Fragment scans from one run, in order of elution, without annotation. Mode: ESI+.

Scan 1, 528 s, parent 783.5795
mzs: [115.111,117.090,173.153,231.195,233.174,780.593,781.095,781.596,783.573]
intensities: [112,72,163,77,68,817,999,605,858]

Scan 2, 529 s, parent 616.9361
mzs: [115.110,173.152,231.191,597.957,608.416,608.916,611.968,612.465,613.424,616.931]
intensities: [58,77,71,58,107,157,109,52,128,999]

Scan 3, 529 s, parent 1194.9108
mzs: [101.094,107.072,115.112,117.090,173.154,175.157,323.292,611.420,763.998,1194.902]
intensities: [24,26,27,33,72,21,21,23,25,999]

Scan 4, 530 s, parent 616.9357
mzs: [115.111,117.090,173.151,231.194,608.420,608.922,611.967,612.471,613.429,616.933]
intensities: [58,49,179,51,140,71,114,95,63,999]

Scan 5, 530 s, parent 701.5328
mzs: [117.092,131.107,309.273,373.802,611.421,611.928,612.430,619.918,645.906,701.525]
intensities: [228,324,169,119,192,151,169,141,164,999]

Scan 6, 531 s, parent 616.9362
mzs: [115.111,117.092,173.153,608.418,608.918,611.968,612.470,612.923,613.431,616.932]
intensities: [68,52,104,112,86,112,56,51,100,999]

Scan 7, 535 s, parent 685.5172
mzs: [157.122,611.423,611.924,612.422,619.914,676.999,681.883,682.902,683.393,685.512]
intensities: [189,358,320,201,113,215,131,107,88,999]

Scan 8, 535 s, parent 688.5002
mzs: [117.091,157.122,611.423,611.925,612.423,679.476,685.515,686.016,686.517,688.491]
intensities: [116,179,373,301,152,141,999,811,280,569]

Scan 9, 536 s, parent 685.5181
mzs: [157.119,233.174,273.211,611.422,611.926,612.426,676.997,677.498,683.494,685.517]
intensities: [127,74,58,365,177,79,169,115,63,999]

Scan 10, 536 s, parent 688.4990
mzs: [157.121,175.134,611.424,611.923,677.006,677.507,685.514,686.017,686.517,688.497]
intensities: [119,61,267,194,90,98,999,568,342,593]

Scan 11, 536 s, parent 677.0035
mzs: [157.120,233.177,273.204,319.748,611.425,611.928,612.428,673.519,675.369,677.002]
intensities: [313,222,195,235,999,414,212,313,202,511]

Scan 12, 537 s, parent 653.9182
mzs: [339.288,573.432,574.440,594.388,611.423,611.926,612.422,612.935,628.391,653.911]
intensities: [221,421,174,191,999,772,434,125,188,581]

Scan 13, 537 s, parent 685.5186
mzs: [117.089,157.122,215.163,611.422,611.922,612.424,677.003,677.506,682.981,685.516]
intensities: [48,136,61,130,111,65,82,42,57,999]

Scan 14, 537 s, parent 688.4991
mzs: [157.122,233.173,611.425,611.926,676.999,677.503,685.515,686.017,686.518,688.497]
intensities: [136,109,126,144,91,134,958,999,432,874]

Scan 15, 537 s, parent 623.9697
mzs: [115.112,117.090,173.152,612.472,620.484,620.916,620.985,621.487,621.987,623.967]
intensities: [95,92,165,172,999,111,952,743,236,474]

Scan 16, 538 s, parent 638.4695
mzs: [173.153,611.421,626.975,627.475,627.977,629.454,635.488,635.990,636.491,638.468]
intensities: [237,101,127,228,112,107,907,999,586,704]

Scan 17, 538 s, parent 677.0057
mzs: [115.075,157.121,215.163,233.176,331.251,349.267,611.425,611.926,674.487,677.002]
intensities: [192,605,229,287,215,205,773,448,342,999]

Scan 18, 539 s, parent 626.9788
mzs: [115.111,117.090,173.152,231.194,269.718,270.220,298.737,623.464,623.968,626.974]
intensities: [197,169,483,189,159,124,191,361,214,999]

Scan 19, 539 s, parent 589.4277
mzs: [115.111,117.090,173.153,175.132,231.194,233.174,289.237,291.216,349.256,407.297]
intensities: [347,431,999,507,336,464,243,341,249,145]

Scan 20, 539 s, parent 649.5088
mzs: [115.112,117.090,173.149,611.425,640.991,645.952,646.455,646.951,647.455,649.505]
intensities: [37,49,45,52,49,136,112,108,67,999]

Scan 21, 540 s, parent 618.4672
mzs: [115.111,117.090,173.154,174.156,175.131,231.194,233.174,611.968,612.473,616.933]
intensities: [270,228,786,135,173,238,208,214,205,999]

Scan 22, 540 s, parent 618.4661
mzs: [115.112,117.090,173.152,175.132,231.195,233.173,291.216,407.296,465.341,616.932]
intensities: [325,433,999,333,336,343,306,155,193,461]

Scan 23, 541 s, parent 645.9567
mzs: [115.111,117.089,173.152,637.439,637.942,640.994,641.487,641.950,642.451,645.954]
intensities: [53,45,105,87,74,64,48,76,113,999]

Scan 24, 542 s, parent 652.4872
mzs: [117.091,173.152,627.477,640.988,648.929,649.433,649.506,650.007,650.506,652.483]
intensities: [50,60,37,42,76,43,999,784,414,277]

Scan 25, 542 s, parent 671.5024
mzs: [626.985,637.439,640.444,640.950,641.445,641.952,665.456,669.424,669.931,671.507]
intensities: [89,91,999,616,274,83,89,287,246,474]

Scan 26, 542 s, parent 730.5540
mzs: [131.106,611.921,640.442,640.941,641.454,642.452,722.531,727.604,728.510,730.548]
intensities: [424,282,434,256,382,194,194,204,194,999]

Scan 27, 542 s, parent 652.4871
mzs: [173.153,640.987,641.494,648.933,649.434,649.505,649.934,650.006,650.508,652.483]
intensities: [111,65,45,104,80,999,41,910,500,436]

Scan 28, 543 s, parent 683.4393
mzs: [611.929,640.443,640.943,641.445,641.953,657.414,658.909,680.501,681.004,683.433]
intensities: [207,999,950,631,181,181,191,273,227,506]

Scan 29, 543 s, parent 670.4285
mzs: [290.173,355.287,626.980,637.434,640.444,640.943,641.445,641.947,667.999,670.422]
intensities: [66,71,90,107,999,818,305,100,88,305]

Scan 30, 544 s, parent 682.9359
mzs: [626.980,628.900,640.445,640.945,641.439,641.944,657.414,657.909,679.496,682.932]
intensities: [117,82,999,723,235,91,87,132,109,645]

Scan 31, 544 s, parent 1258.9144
mzs: [115.110,215.158,305.089,640.430,646.428,1253.945,1254.963,1255.940,1256.922,1258.899]
intensities: [50,40,48,40,71,57,73,82,52,999]

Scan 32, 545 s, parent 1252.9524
mzs: [99.080,115.073,115.112,173.150,231.197,271.216,637.423,1158.136,1235.938,1252.944]
intensities: [91,87,75,162,95,83,75,87,99,999]

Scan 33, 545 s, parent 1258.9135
mzs: [173.150,231.197,638.422,646.424,647.423,1253.957,1254.948,1255.720,1255.946,1258.906]
intensities: [44,44,42,91,61,59,119,61,79,999]

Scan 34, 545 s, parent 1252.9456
mzs: [115.112,117.095,173.154,175.133,637.435,637.962,640.933,1129.506,1236.938,1252.943]
intensities: [104,84,69,53,35,60,40,37,26,999]

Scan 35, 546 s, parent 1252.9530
mzs: [99.085,116.112,117.088,173.153,291.217,637.441,637.935,638.480,640.445,1252.946]
intensities: [49,59,56,108,47,66,54,47,54,999]

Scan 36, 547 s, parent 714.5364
mzs: [117.092,157.120,637.962,640.442,640.946,641.454,706.527,707.533,712.411,714.538]
intensities: [119,173,143,507,361,391,128,119,137,999]

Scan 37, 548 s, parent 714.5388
mzs: [157.122,233.182,640.446,640.948,641.445,641.942,706.024,710.906,712.506,714.535]
intensities: [86,58,312,348,137,99,145,64,72,999]

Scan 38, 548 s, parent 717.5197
mzs: [157.121,638.469,640.444,640.946,641.449,641.952,714.533,715.038,715.538,717.514]
intensities: [232,137,582,492,240,110,999,728,307,439]

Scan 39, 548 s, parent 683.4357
mzs: [622.926,640.443,640.943,641.446,641.948,648.422,648.926,657.417,681.916,683.433]
intensities: [73,999,570,280,194,190,97,93,76,289]

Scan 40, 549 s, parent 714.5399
mzs: [157.122,635.478,638.465,640.448,640.946,641.446,641.943,706.523,712.005,714.536]
intensities: [85,75,62,215,218,126,62,52,54,999]

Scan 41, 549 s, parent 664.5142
mzs: [117.090,173.151,289.233,328.262,386.310,626.979,627.464,655.990,656.497,664.511]
intensities: [87,200,97,79,74,125,92,132,102,999]

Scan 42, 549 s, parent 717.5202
mzs: [157.123,638.464,640.445,640.945,641.450,706.520,714.537,715.039,715.540,717.515]
intensities: [162,164,568,412,189,114,999,806,446,825]

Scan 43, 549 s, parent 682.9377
mzs: [640.445,640.946,641.449,641.940,648.427,657.434,657.915,659.405,681.000,682.929]
intensities: [999,625,407,81,72,155,128,87,107,513]

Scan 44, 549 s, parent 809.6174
mzs: [115.111,173.153,231.193,233.174,640.446,640.948,641.447,682.921,725.420,809.614]
intensities: [175,104,68,128,319,528,205,68,72,999]

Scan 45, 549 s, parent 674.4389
mzs: [640.448,640.771,640.943,641.446,641.942,654.936,655.431,671.016,671.514,674.438]
intensities: [999,93,823,404,172,124,85,108,135,97]

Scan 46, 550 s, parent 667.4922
mzs: [115.112,117.091,173.153,640.446,655.996,656.495,664.510,665.012,665.513,667.487]
intensities: [78,88,127,80,131,90,999,748,350,470]

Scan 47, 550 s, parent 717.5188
mzs: [115.075,157.121,637.962,640.444,640.946,641.444,714.537,715.038,715.537,717.514]
intensities: [129,252,179,467,203,99,901,999,558,886]

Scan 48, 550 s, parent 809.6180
mzs: [115.111,117.088,173.152,231.195,233.173,487.317,640.440,640.947,641.450,809.614]
intensities: [131,169,210,164,104,59,262,124,113,999]

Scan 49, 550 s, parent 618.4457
mzs: [115.075,115.111,117.090,173.153,175.131,231.195,233.173,289.234,291.216,349.259]
intensities: [142,347,363,999,436,435,352,184,386,159]

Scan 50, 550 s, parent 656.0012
mzs: [173.152,231.195,269.716,298.741,627.475,651.979,652.485,652.987,653.487,655.996]
intensities: [492,183,156,203,155,226,999,771,355,727]

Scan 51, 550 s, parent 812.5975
mzs: [115.111,117.089,173.152,233.175,640.443,640.944,809.615,810.116,810.619,812.594]
intensities: [142,98,158,87,203,179,715,999,655,734]

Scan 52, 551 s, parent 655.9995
mzs: [115.111,117.090,173.152,231.194,269.720,298.737,327.759,652.483,652.987,655.996]
intensities: [211,201,459,292,197,243,180,536,179,999]

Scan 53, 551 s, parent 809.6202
mzs: [115.110,117.090,173.152,175.131,231.194,233.174,289.237,640.444,640.947,809.615]
intensities: [89,75,125,44,67,64,30,66,39,999]

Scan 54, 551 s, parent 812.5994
mzs: [115.110,117.091,173.152,175.132,231.195,233.175,809.612,810.116,810.617,812.595]
intensities: [77,62,166,48,47,69,999,783,509,679]

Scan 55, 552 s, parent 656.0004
mzs: [115.111,117.090,173.152,231.194,233.172,269.718,298.739,327.760,652.486,655.998]
intensities: [178,95,356,225,155,253,192,142,104,999]

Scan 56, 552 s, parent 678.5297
mzs: [117.091,173.152,667.467,670.014,670.516,674.974,675.477,675.976,676.474,678.525]
intensities: [56,57,33,42,52,172,168,87,114,999]

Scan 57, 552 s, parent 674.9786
mzs: [115.110,173.152,231.192,365.137,640.444,640.945,670.966,671.474,671.989,674.975]
intensities: [116,147,80,72,130,75,217,218,117,999]

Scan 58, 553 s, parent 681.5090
mzs: [115.110,173.152,231.194,670.513,677.954,678.457,678.527,679.029,679.529,681.505]
intensities: [59,57,38,38,93,90,999,950,360,353]

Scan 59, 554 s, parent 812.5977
mzs: [115.112,117.089,173.151,174.154,669.467,669.972,809.613,810.116,810.617,812.594]
intensities: [62,40,139,50,41,37,569,999,425,565]

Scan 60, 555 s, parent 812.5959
mzs: [115.111,117.089,173.153,231.192,669.465,669.970,809.616,810.117,810.619,812.594]
intensities: [116,58,285,94,142,101,840,999,569,720]

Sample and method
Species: Homo sapiens
MS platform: maXis
Material: skin swab
Title: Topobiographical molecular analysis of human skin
